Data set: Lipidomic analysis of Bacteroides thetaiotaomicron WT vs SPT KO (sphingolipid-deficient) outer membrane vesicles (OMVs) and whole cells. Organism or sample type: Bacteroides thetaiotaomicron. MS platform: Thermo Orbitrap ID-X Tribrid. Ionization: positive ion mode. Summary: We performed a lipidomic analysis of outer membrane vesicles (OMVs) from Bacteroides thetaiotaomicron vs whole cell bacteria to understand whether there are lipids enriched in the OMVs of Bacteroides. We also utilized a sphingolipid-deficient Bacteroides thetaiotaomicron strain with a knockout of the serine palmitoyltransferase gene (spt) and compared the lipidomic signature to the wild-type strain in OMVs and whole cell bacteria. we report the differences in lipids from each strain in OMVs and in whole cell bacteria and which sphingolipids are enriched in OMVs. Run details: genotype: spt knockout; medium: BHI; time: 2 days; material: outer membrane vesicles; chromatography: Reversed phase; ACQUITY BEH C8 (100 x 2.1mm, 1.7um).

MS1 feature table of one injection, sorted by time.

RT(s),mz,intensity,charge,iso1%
837,539.829,6.6e4,-,-
840,273.896,6.3e4,-,-
842,341.883,6.0e4,-,-
843,1276.353,2.1e5,1,120
844,1279.353,2.1e5,1,60
844,488.831,5.2e4,-,-
847,316.885,5.1e4,-,-
847,429.853,1.4e5,-,-
849,533.812,6.1e4,-,-
849,446.843,7.4e4,-,-
849,299.895,1.1e5,-,-
849,420.844,5.3e4,-,-
851,576.801,5.0e4,-,-
851,263.934,1.7e5,-,-
852,443.869,1.0e5,-,-
852,280.924,6.8e4,-,-
852,379.876,6.7e4,-,-
852,460.859,5.3e4,-,-
852,393.892,1.1e5,-,-
852,249.918,8.2e4,-,-
852,313.911,8.1e4,-,-
852,508.814,7.6e4,-,-
852,277.950,7.1e4,-,-
852,573.827,6.2e4,-,-
853,231.908,1.9e5,-,-
853,361.866,1.3e5,-,-
853,245.923,1.2e5,-,-
853,519.855,8.9e4,-,-
853,522.829,6.8e4,-,-
853,457.884,5.8e4,-,-
853,638.772,5.8e4,-,-
853,410.882,5.2e4,-,-
853,482.815,5.1e4,-,-
853,505.839,2.0e5,1,10
853,389.897,6.5e4,-,-
853,407.908,5.7e4,-,-
853,491.824,2.1e5,-,-
853,375.881,1.3e5,-,-
853,479.840,7.8e4,-,-
853,335.866,6.0e4,-,-
